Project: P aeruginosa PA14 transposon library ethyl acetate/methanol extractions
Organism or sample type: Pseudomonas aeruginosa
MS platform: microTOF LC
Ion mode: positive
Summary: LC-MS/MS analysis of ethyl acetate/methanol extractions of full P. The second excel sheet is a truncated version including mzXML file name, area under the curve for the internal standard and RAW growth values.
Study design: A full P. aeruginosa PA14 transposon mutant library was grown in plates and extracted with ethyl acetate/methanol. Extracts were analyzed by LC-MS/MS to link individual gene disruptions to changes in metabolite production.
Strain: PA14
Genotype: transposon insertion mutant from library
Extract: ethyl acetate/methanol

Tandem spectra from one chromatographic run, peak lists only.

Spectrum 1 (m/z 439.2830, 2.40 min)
m/z         intensidade
-----------------------
183.1491    1.000
211.1437    0.963
229.1529    0.654
326.2076    0.620
212.1485    0.165
213.1190    0.139
230.1590    0.139
86.0958     0.123
337.1421    0.123
167.1470    0.103
226.1087    0.098
240.1460    0.096
70.0615     0.092
184.1549    0.092
202.1017    0.087
98.0592     0.085
198.1612    0.075
235.1032    0.075

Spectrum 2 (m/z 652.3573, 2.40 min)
m/z         intensidade
-----------------------
314.1711    1.000
217.1187    0.320
634.3572    0.157
315.1733    0.152
233.1267    0.144
322.1762    0.139
339.1993    0.137
244.1323    0.115
635.3469    0.105
211.1400    0.097
226.1214    0.095
276.1727    0.091
391.2449    0.087
209.0932    0.085
208.1116    0.081
419.2196    0.068
227.1259    0.054
207.1001    0.050

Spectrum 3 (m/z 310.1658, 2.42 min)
m/z         intensidade
-----------------------
244.1674    1.000
147.1133    0.433
217.1301    0.389
120.0825    0.291
70.0664     0.265
84.0817     0.197
130.0836    0.182
104.0538    0.178
245.1614    0.171
226.1583    0.168
300.1675    0.163
218.1392    0.126
301.1761    0.085
115.0850    0.067
227.1344    0.055
85.0624     0.052
153.1025    0.052
121.0848    0.051

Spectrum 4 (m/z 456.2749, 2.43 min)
m/z         intensidade
-----------------------
226.1209    1.000
242.1497    0.843
357.2133    0.539
263.1372    0.310
243.1389    0.304
197.1259    0.300
198.1245    0.300
260.1577    0.274
169.1311    0.253
227.1163    0.196
360.1937    0.196
199.1729    0.178
115.0860    0.177
358.2188    0.177
170.1308    0.171
340.1921    0.159
245.1242    0.155
244.1308    0.151

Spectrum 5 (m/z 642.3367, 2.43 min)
m/z         intensidade
-----------------------
226.1171    1.000
355.1611    0.513
472.2400    0.397
198.1206    0.281
115.0881    0.261
227.1190    0.204
229.1432    0.190
314.1694    0.174
240.0917    0.166
358.1635    0.138
455.2104    0.138
211.1394    0.126
118.0855    0.116
375.1929    0.116
357.1776    0.110
475.2209    0.106
312.1588    0.104
266.1508    0.102

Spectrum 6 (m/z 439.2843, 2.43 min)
m/z         intensidade
-----------------------
183.1490    1.000
211.1421    0.946
229.1537    0.930
326.2095    0.684
126.0562    0.419
230.1595    0.276
212.1485    0.255
184.1513    0.220
70.0653     0.201
197.1628    0.119
244.1645    0.119
86.0970     0.117
213.1315    0.112
98.0603     0.103
197.0681    0.103
240.1016    0.103
281.0739    0.098
247.7871    0.094

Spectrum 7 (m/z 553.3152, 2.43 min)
m/z         intensidade
-----------------------
229.1543    1.000
212.1039    0.287
211.1448    0.232
440.2502    0.227
325.1898    0.209
230.1221    0.199
309.1488    0.170
184.1467    0.104
244.1274    0.100
70.0648     0.090
213.1021    0.088
292.1284    0.083
343.1991    0.064
326.1974    0.062
183.1478    0.061
377.2176    0.061
167.0804    0.060
310.1408    0.060

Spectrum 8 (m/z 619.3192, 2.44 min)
m/z         intensidade
-----------------------
244.1656    1.000
391.2326    0.246
619.3282    0.244
217.1296    0.224
376.1712    0.206
226.1499    0.202
227.1084    0.195
104.0533    0.166
120.0817    0.162
342.1655    0.140
245.1350    0.131
199.1029    0.129
358.1541    0.122
488.2911    0.120
201.1085    0.113
229.1081    0.109
328.1758    0.098
147.1108    0.095

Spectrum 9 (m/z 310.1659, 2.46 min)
m/z         intensidade
-----------------------
244.1656    1.000
217.1350    0.512
120.0825    0.452
147.1132    0.436
70.0662     0.328
130.0869    0.179
226.1563    0.136
84.0808     0.129
245.1577    0.129
104.0554    0.108
300.1702    0.105
218.1368    0.085
129.1008    0.082
255.1138    0.072
209.1278    0.069
98.0566     0.056
301.1707    0.049
71.0674     0.044

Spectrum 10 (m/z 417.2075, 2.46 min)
m/z         intensidade
-----------------------
155.0789    1.000
127.0849    0.638
120.0816    0.254
116.0698    0.248
217.1323    0.201
244.1673    0.133
103.0543    0.123
70.0662     0.083
263.1375    0.075
247.1150    0.068
147.1142    0.067
156.0853    0.067
226.1446    0.064
245.1421    0.064
169.1344    0.060
229.1571    0.060
220.1010    0.059
84.0834     0.052

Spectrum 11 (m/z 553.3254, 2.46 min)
m/z         intensidade
-----------------------
229.1536    1.000
212.1029    0.410
211.1458    0.265
325.1876    0.260
309.1457    0.203
183.1472    0.177
326.1793    0.165
440.2513    0.134
184.1055    0.129
292.1286    0.083
195.0727    0.083
239.1413    0.071
308.1602    0.069
167.0797    0.063
87.0561     0.055
125.0684    0.053
343.2009    0.053
344.1900    0.051

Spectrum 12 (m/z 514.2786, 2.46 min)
m/z         intensidade
-----------------------
229.1552    1.000
245.1252    0.221
230.1597    0.178
159.0777    0.121
187.0674    0.118
512.2656    0.112
249.1029    0.099
175.1218    0.081
256.0769    0.081
298.1456    0.081
120.0816    0.079
204.0635    0.079
231.0522    0.077
241.1098    0.077
296.1568    0.077
199.1042    0.075
430.1678    0.075
287.2050    0.072

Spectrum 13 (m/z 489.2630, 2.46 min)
m/z         intensidade
-----------------------
211.1443    1.000
261.1244    0.935
233.1282    0.903
183.1503    0.882
279.1377    0.510
245.1266    0.444
136.0764    0.417
263.1415    0.370
116.0667    0.312
376.1834    0.251
70.0661     0.228
234.1337    0.184
374.2109    0.177
98.0612     0.157
262.1290    0.146
217.1351    0.129
86.0985     0.128
280.1415    0.128

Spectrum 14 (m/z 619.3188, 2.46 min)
m/z         intensidade
-----------------------
244.1640    1.000
376.1701    0.312
120.0829    0.227
226.1509    0.225
391.2369    0.225
201.1050    0.211
488.2832    0.198
230.1058    0.182
245.1662    0.150
377.1697    0.140
330.1529    0.132
229.0858    0.123
259.0801    0.113
181.0969    0.111
392.2385    0.103
227.1448    0.091
147.1100    0.089
358.1605    0.087

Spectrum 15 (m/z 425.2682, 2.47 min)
m/z         intensidade
-----------------------
211.1422    1.000
183.1489    0.691
169.1314    0.482
197.1277    0.426
215.1387    0.269
212.1453    0.201
116.0694    0.171
70.0658     0.112
198.1290    0.108
170.1389    0.095
312.1984    0.092
213.1171    0.091
98.0566     0.080
184.1424    0.072
229.1571    0.066
185.1637    0.060
86.0975     0.051
306.1450    0.050

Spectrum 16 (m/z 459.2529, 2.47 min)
m/z         intensidade
-----------------------
263.1355    1.000
360.1907    0.854
169.1339    0.472
197.1215    0.318
361.1963    0.315
70.0672     0.161
213.1123    0.119
362.1767    0.112
243.1333    0.107
120.0816    0.105
172.0691    0.098
215.1340    0.098
358.1967    0.096
214.0905    0.089
315.1549    0.087
357.2202    0.083
402.8659    0.083
112.0863    0.081

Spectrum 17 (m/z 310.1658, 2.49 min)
m/z         intensidade
-----------------------
244.1653    1.000
217.1332    0.564
147.1129    0.358
70.0666     0.357
120.0813    0.296
226.1523    0.180
104.0526    0.143
245.1513    0.116
130.0861    0.112
84.0809     0.109
300.1666    0.109
129.1005    0.094
153.1015    0.087
218.1364    0.068
181.0975    0.066
209.1242    0.059
176.1023    0.052
182.0980    0.052

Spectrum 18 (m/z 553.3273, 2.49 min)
m/z         intensidade
-----------------------
229.1539    1.000
212.1021    0.454
211.1429    0.238
325.1849    0.230
440.2508    0.181
309.1465    0.163
183.1479    0.129
230.1543    0.100
343.1984    0.095
553.3315    0.089
184.1087    0.087
326.1841    0.075
267.1317    0.070
441.2484    0.069
167.0805    0.068
308.1614    0.063
239.1365    0.052
195.0730    0.048

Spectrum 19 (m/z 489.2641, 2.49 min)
m/z         intensidade
-----------------------
233.1273    1.000
211.1424    0.916
261.1228    0.735
183.1487    0.705
136.0733    0.417
279.1335    0.236
376.1837    0.217
116.0699    0.205
374.2082    0.190
263.1365    0.179
262.1218    0.113
234.1305    0.111
70.0652     0.100
184.1517    0.099
245.1311    0.091
201.1214    0.072
375.2090    0.067
212.1417    0.059

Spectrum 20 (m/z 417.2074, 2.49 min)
m/z         intensidade
-----------------------
155.0810    1.000
127.0850    0.834
120.0796    0.256
116.0697    0.239
70.0646     0.228
217.1344    0.225
156.0819    0.199
302.1558    0.133
289.0009    0.076
250.1198    0.071
245.1319    0.065
144.0761    0.063
287.1975    0.054
213.0749    0.052
103.0542    0.051
184.0644    0.051
193.1236    0.051
128.0859    0.049

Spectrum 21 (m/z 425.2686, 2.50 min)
m/z         intensidade
-----------------------
211.1422    1.000
169.1304    0.728
183.1476    0.563
197.1264    0.528
116.0682    0.135
126.0560    0.120
275.1313    0.112
310.2118    0.102
70.0646     0.100
212.1480    0.085
198.1251    0.083
215.1390    0.080
185.1557    0.076
213.1121    0.069
272.0948    0.068
184.1535    0.066
286.1662    0.066
71.0712     0.064

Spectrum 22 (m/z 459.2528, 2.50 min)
m/z         intensidade
-----------------------
360.1917    1.000
263.1393    0.805
169.1337    0.431
197.1271    0.194
361.1965    0.180
264.1377    0.116
126.0560    0.079
245.1248    0.066
251.1352    0.063
229.1521    0.054
70.0700     0.053
100.0483    0.044
214.1276    0.043
170.1334    0.042
198.1304    0.041
348.1907    0.041
158.9873    0.039
217.1321    0.039

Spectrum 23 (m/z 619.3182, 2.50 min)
m/z         intensidade
-----------------------
244.1608    1.000
376.1660    0.399
391.2238    0.325
229.0976    0.238
619.3170    0.208
147.1054    0.202
120.0815    0.185
104.0531    0.179
226.1505    0.167
195.0684    0.164
342.1779    0.144
461.7274    0.144
185.1123    0.141
488.2809    0.135
211.1469    0.132
245.1443    0.129
230.1207    0.120
262.1566    0.120

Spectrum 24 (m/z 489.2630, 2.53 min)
m/z         intensidade
-----------------------
183.1486    1.000
233.1273    0.935
211.1430    0.897
261.1221    0.698
136.0742    0.444
279.1345    0.391
116.0720    0.276
263.1403    0.267
234.1317    0.230
376.1914    0.169
229.1512    0.154
70.0676     0.129
245.1216    0.127
280.1427    0.108
374.2035    0.098
327.1642    0.092
264.1344    0.088
227.1064    0.087

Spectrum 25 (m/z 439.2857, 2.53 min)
m/z         intensidade
-----------------------
326.2079    1.000
229.1528    0.983
183.1494    0.717
211.1434    0.526
327.2091    0.209
70.0656     0.137
230.1553    0.132
86.0957     0.098
184.1491    0.074
195.1093    0.069
126.0510    0.053
212.1510    0.044
255.1655    0.037
98.0584     0.036
328.2149    0.027
116.0681    0.026
220.1104    0.021

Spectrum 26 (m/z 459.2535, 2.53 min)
m/z         intensidade
-----------------------
263.1390    1.000
360.1941    0.742
169.1315    0.211
361.1938    0.150
197.1293    0.150
264.1398    0.113
98.0618     0.051
348.1845    0.049
167.1120    0.047
229.1498    0.043
195.1135    0.042
70.0667     0.031
198.1326    0.024
362.1959    0.023
245.1274    0.021
265.1330    0.021

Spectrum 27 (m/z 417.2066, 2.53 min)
m/z         intensidade
-----------------------
155.0795    1.000
127.0870    0.617
120.0795    0.190
156.0790    0.150
302.1491    0.140
116.0693    0.127
274.1597    0.120
217.1362    0.116
70.0684     0.108
228.1161    0.085
86.1000     0.076
318.0470    0.076
138.0506    0.072
189.0881    0.070
229.1264    0.066
294.0872    0.063
245.1234    0.061
264.9819    0.061

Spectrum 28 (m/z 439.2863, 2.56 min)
m/z         intensidade
-----------------------
229.1545    1.000
326.2085    0.650
183.1489    0.469
211.1442    0.369
327.2092    0.119
70.0659     0.117
230.1565    0.095
86.0967     0.078
212.1469    0.065
98.0597     0.062
126.0570    0.046
195.1097    0.037
328.2114    0.034
116.0707    0.027
324.2281    0.027
167.1182    0.024
184.1503    0.024
213.1268    0.020

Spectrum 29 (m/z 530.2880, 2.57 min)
m/z         intensidade
-----------------------
229.1547    1.000
155.0784    0.260
127.0861    0.215
213.1219    0.196
303.1555    0.172
286.1747    0.143
284.1328    0.126
120.0796    0.119
70.0701     0.098
245.1286    0.098
326.1543    0.094
383.2182    0.091
86.0942     0.083
183.1606    0.081
321.0900    0.077
387.1833    0.076
384.2415    0.074
365.1919    0.072

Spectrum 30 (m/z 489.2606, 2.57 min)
m/z         intensidade
-----------------------
245.1274    1.000
120.0819    0.169
217.1370    0.103
233.1262    0.074
344.1787    0.065
246.1335    0.065
211.1376    0.063
227.1024    0.060
154.0746    0.048
183.1496    0.044
218.1388    0.038
136.0826    0.035
261.1262    0.034
155.0808    0.032
263.1379    0.032
209.0933    0.031
248.0582    0.031
172.1131    0.027

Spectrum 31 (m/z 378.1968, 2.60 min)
m/z         intensidade
-----------------------
229.1528    1.000
212.1074    0.882
167.0823    0.801
86.0961     0.688
203.0665    0.336
175.0723    0.326
309.1420    0.261
70.0648     0.218
184.1107    0.206
308.1717    0.169
183.1517    0.141
120.0865    0.139
239.1373    0.139
139.0883    0.134
125.0781    0.132
201.1232    0.127
115.0890    0.125
316.1487    0.123

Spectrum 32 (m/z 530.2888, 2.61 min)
m/z         intensidade
-----------------------
229.1553    1.000
155.0823    0.427
383.2317    0.283
286.1776    0.160
284.1369    0.143
217.1326    0.115
230.1578    0.114
188.0730    0.104
127.0817    0.096
302.1519    0.095
231.1626    0.082
274.1495    0.079
300.1414    0.074
245.1271    0.071
218.1387    0.070
128.0896    0.069
457.2195    0.067
252.1349    0.064

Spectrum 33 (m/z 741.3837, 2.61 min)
m/z         intensidade
-----------------------
230.1125    1.000
337.2202    0.407
741.3915    0.385
183.1492    0.272
512.2870    0.272
484.2903    0.247
365.2200    0.238
155.0814    0.188
513.2955    0.178
240.1725    0.159
252.1335    0.106
371.2044    0.100
302.1533    0.091
343.1958    0.083
245.1251    0.082
440.2582    0.075
231.1168    0.074
485.2996    0.072

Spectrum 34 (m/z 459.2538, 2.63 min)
m/z         intensidade
-----------------------
263.1388    1.000
360.1915    0.545
169.1359    0.253
197.1295    0.217
264.1399    0.174
361.1911    0.135
70.0655     0.097
126.0529    0.050
364.2246    0.047
195.1145    0.046
362.1985    0.039
198.1340    0.038
98.0605     0.030
345.6776    0.027
348.1932    0.024
365.2160    0.024
166.0869    0.020

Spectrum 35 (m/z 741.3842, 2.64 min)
m/z         intensidade
-----------------------
230.1153    1.000
512.2854    0.707
365.2156    0.447
741.3862    0.372
229.1495    0.360
484.3042    0.341
252.1361    0.305
217.1344    0.284
155.0828    0.272
211.1420    0.263
188.1429    0.251
337.2151    0.245
244.1264    0.242
183.1559    0.239
513.2902    0.205
366.2253    0.190
127.0838    0.175
485.2949    0.175

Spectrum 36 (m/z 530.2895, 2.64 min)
m/z         intensidade
-----------------------
229.1554    1.000
155.0821    0.273
286.1751    0.169
383.2282    0.145
217.1314    0.132
245.1274    0.096
127.0828    0.096
302.1479    0.080
230.1642    0.079
284.1445    0.057
120.0817    0.050
346.1163    0.044
173.0867    0.038
269.1488    0.038
270.1327    0.035
252.1348    0.033
231.1134    0.032
243.1533    0.031

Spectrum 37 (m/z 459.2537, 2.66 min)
m/z         intensidade
-----------------------
263.1393    1.000
360.1936    0.708
169.1325    0.287
197.1254    0.223
361.1978    0.154
264.1452    0.097
364.2230    0.091
167.1125    0.052
251.1380    0.050
318.2103    0.049
154.0782    0.046
348.1775    0.046
170.1339    0.044
166.0858    0.040
70.0676     0.038
415.6583    0.031
334.1965    0.030
138.0210    0.029

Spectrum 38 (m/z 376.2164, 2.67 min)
m/z         intensidade
-----------------------
229.1529    1.000
120.0802    0.344
230.1533    0.328
70.0649     0.233
183.1495    0.090
305.8001    0.090
356.1015    0.086
292.1781    0.081
349.1234    0.081
188.0732    0.078
219.1003    0.078
168.1085    0.076
156.0997    0.071
167.0770    0.071
244.1286    0.071
250.0400    0.071
309.1420    0.071
102.0541    0.069

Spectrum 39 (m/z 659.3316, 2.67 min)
m/z         intensidade
-----------------------
344.1833    1.000
227.1019    0.515
141.1022    0.255
345.1877    0.219
169.0983    0.212
199.1100    0.177
491.2448    0.168
298.1489    0.126
228.1016    0.123
229.1251    0.115
245.1212    0.098
316.1701    0.086
170.1022    0.077
120.0814    0.074
492.2415    0.074
326.1945    0.073
346.1997    0.067
461.2696    0.067

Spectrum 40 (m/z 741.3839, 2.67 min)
m/z         intensidade
-----------------------
230.1135    1.000
512.2834    0.512
741.3915    0.494
217.1357    0.416
484.2935    0.395
183.1493    0.390
337.2307    0.346
365.2124    0.235
240.1639    0.230
252.1329    0.212
513.2834    0.207
188.1367    0.202
155.0798    0.178
302.1521    0.165
594.3298    0.165
285.1872    0.158
245.1317    0.155
284.1363    0.150

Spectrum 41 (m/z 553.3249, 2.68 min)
m/z         intensidade
-----------------------
326.2092    1.000
229.1543    0.875
327.2051    0.323
230.1609    0.247
200.1377    0.235
344.1841    0.186
185.0956    0.183
211.1364    0.177
342.1436    0.168
326.6537    0.159
360.1876    0.159
70.0674     0.156
183.1514    0.143
439.2131    0.143
201.1349    0.122
112.1096    0.110
84.0778     0.107
87.0966     0.107

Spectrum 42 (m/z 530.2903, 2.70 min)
m/z         intensidade
-----------------------
229.1540    1.000
155.0791    0.290
383.2274    0.275
286.1747    0.189
217.1343    0.178
127.0854    0.166
120.0811    0.144
245.1251    0.083
284.1412    0.071
230.1568    0.065
302.1463    0.060
70.0650     0.060
240.1687    0.054
337.2234    0.053
384.2265    0.050
399.2075    0.043
183.1534    0.035
358.2192    0.033

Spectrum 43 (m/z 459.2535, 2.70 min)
m/z         intensidade
-----------------------
263.1386    1.000
360.1918    0.639
169.1326    0.159
264.1390    0.157
197.1265    0.142
70.0668     0.109
361.1909    0.077
195.1141    0.072
364.2178    0.068
98.0620     0.051
217.1288    0.044
120.0766    0.042
72.0834     0.041
166.0835    0.038
170.1316    0.034
126.0616    0.033
310.1509    0.029
348.1776    0.028

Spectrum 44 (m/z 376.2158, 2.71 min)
m/z         intensidade
-----------------------
229.1531    1.000
120.0825    0.577
86.0941     0.252
155.0738    0.129
314.1714    0.123
103.0516    0.120
213.1183    0.120
71.0659     0.117
136.0063    0.117
364.8992    0.114
98.0567     0.107
166.1033    0.107
262.0950    0.107
198.0803    0.104
219.0904    0.101
265.1169    0.101
371.1968    0.095
70.0714     0.091

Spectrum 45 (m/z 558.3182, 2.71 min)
m/z         intensidade
-----------------------
360.1919    1.000
263.1388    0.853
361.1956    0.194
229.1565    0.083
195.1101    0.079
126.0558    0.074
230.1604    0.070
199.1425    0.059
264.1383    0.059
171.1436    0.049
120.0816    0.048
167.1179    0.046
362.1996    0.045
326.2003    0.042
173.1285    0.038
118.0923    0.037
217.1324    0.036
449.1861    0.036

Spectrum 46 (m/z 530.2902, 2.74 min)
m/z         intensidade
-----------------------
229.1523    1.000
155.0800    0.284
230.1547    0.223
286.1748    0.194
383.2270    0.179
127.0870    0.172
120.0816    0.101
302.1541    0.100
245.1255    0.088
217.1352    0.088
384.2322    0.080
156.0867    0.058
138.0804    0.041
70.0661     0.040
376.2321    0.039
285.1380    0.038
284.1467    0.037
512.2850    0.037

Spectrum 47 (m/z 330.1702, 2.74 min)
m/z         intensidade
-----------------------
169.0970    1.000
217.1333    0.865
141.1000    0.725
120.0831    0.585
298.1515    0.502
70.0655     0.353
270.1593    0.323
152.0976    0.218
227.1006    0.205
84.0443     0.188
218.1309    0.140
316.1737    0.137
245.1215    0.132
184.1163    0.130
199.1142    0.130
123.0930    0.120
183.1117    0.115
137.0758    0.100

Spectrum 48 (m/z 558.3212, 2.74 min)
m/z         intensidade
-----------------------
360.1914    1.000
263.1400    0.718
361.1973    0.155
264.1424    0.142
171.1497    0.069
195.1103    0.063
199.1396    0.050
362.1914    0.034
231.0986    0.025
242.1598    0.023
327.2050    0.023
265.1436    0.023
197.1238    0.021

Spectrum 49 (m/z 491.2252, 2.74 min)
m/z         intensidade
-----------------------
217.1324    1.000
201.1057    0.877
229.1002    0.697
245.1281    0.676
376.1711    0.646
377.1693    0.421
120.0838    0.407
104.0497    0.380
263.1384    0.282
328.1686    0.269
360.1883    0.206
116.0697    0.185
218.1319    0.167
235.1294    0.153
246.1237    0.125
213.1277    0.118
163.0882    0.116
181.1017    0.111

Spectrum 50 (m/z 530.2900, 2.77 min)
m/z         intensidade
-----------------------
229.1541    1.000
127.0863    0.155
155.0811    0.131
120.0817    0.125
383.2302    0.094
286.1764    0.092
230.1550    0.090
217.1285    0.062
245.1175    0.047
384.2378    0.043
274.1483    0.041
284.1460    0.039
70.0671     0.038
443.2214    0.038
252.1354    0.036
287.1719    0.034
376.2213    0.033
240.1720    0.032

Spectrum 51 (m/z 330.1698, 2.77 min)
m/z         intensidade
-----------------------
141.1008    1.000
169.0967    0.522
245.1263    0.395
70.0676     0.343
120.0755    0.332
217.1272    0.280
298.1611    0.228
199.1164    0.214
84.0426     0.197
183.1093    0.187
270.1668    0.183
152.0954    0.163
316.1612    0.163
143.0606    0.152
187.0864    0.131
118.0854    0.121
218.1197    0.121
219.1376    0.121

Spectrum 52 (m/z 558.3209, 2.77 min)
m/z         intensidade
-----------------------
360.1905    1.000
263.1380    0.796
361.1933    0.150
264.1442    0.091
171.1503    0.045
70.0667     0.028
229.1531    0.028
199.1447    0.027
195.1128    0.026
362.1979    0.025
167.1137    0.023
72.0811     0.020

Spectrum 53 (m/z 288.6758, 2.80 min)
m/z         intensidade
-----------------------
110.0722    1.000
223.1549    0.449
178.1346    0.427
251.1505    0.287
70.0648     0.177
86.1001     0.121
116.0687    0.117
206.1291    0.088
179.1285    0.084
218.1105    0.069
139.9973    0.067
95.0569     0.065
111.0723    0.061
190.0562    0.061
225.1609    0.061
142.0865    0.058
178.0357    0.058
233.1403    0.058

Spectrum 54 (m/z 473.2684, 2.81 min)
m/z         intensidade
-----------------------
229.1549    1.000
217.1315    0.676
263.1346    0.126
210.1269    0.115
245.1297    0.099
354.1312    0.091
391.3207    0.083
321.1356    0.078
306.1566    0.076
399.6616    0.072
132.1026    0.068
229.2442    0.068
102.0991    0.064
221.1807    0.064
345.1091    0.064
386.6817    0.064
430.2477    0.064
455.1775    0.064

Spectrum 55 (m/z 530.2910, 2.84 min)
m/z         intensidade
-----------------------
229.1547    1.000
155.0808    0.316
127.0853    0.226
230.1567    0.137
383.2267    0.136
286.1784    0.088
245.1276    0.082
217.1311    0.072
120.0804    0.069
302.1501    0.060
284.1425    0.042
183.1444    0.035
376.2168    0.028
70.0660     0.027
384.2346    0.023
240.1706    0.021

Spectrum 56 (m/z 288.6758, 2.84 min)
m/z         intensidade
-----------------------
110.0724    1.000
223.1527    0.626
178.1377    0.551
251.1504    0.460
202.1107    0.135
70.0658     0.133
95.0605     0.129
107.0589    0.129
183.1426    0.127
224.1569    0.118
206.1247    0.105
116.0700    0.101
270.0907    0.093
117.0557    0.084
192.1419    0.082
183.0716    0.076
212.0994    0.076
218.1292    0.072

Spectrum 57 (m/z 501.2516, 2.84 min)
m/z         intensidade
-----------------------
230.1136    1.000
213.0893    0.308
337.2291    0.294
155.0806    0.289
231.1105    0.214
268.1613    0.187
183.1467    0.175
261.1259    0.168
233.1277    0.166
245.1224    0.135
229.0983    0.113
252.1441    0.107
408.1900    0.105
119.0571    0.103
120.0816    0.103
372.6966    0.096
409.1724    0.092
127.0873    0.084

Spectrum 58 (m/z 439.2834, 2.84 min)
m/z         intensidade
-----------------------
229.1553    1.000
326.2089    0.739
211.1433    0.346
183.1468    0.263
327.2111    0.155
105.0569    0.098
230.1596    0.091
116.0671    0.083
195.1158    0.074
70.0647     0.057
296.1131    0.054
212.1458    0.051
169.1677    0.050
215.1738    0.050
289.0156    0.050
167.1591    0.048
86.1001     0.047
126.0562    0.047

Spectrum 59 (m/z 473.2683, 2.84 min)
m/z         intensidade
-----------------------
229.1534    1.000
217.1316    0.864
230.1525    0.269
376.2143    0.209
183.1473    0.202
249.0528    0.164
70.0683     0.144
263.1323    0.138
270.1116    0.082
257.1243    0.080
408.1673    0.076
369.1243    0.073
245.1308    0.071
398.1463    0.069
97.0620     0.067
305.0421    0.067
339.0844    0.067
456.2521    0.064

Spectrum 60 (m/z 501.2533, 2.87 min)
m/z         intensidade
-----------------------
230.1120    1.000
337.2240    0.445
155.0825    0.387
217.1334    0.305
233.1268    0.303
183.1475    0.290
261.1231    0.217
252.1348    0.204
245.1260    0.195
213.0888    0.187
70.0667     0.173
231.1158    0.152
204.1387    0.144
136.0773    0.112
365.2149    0.104
301.1933    0.104
269.1618    0.096
229.0996    0.093
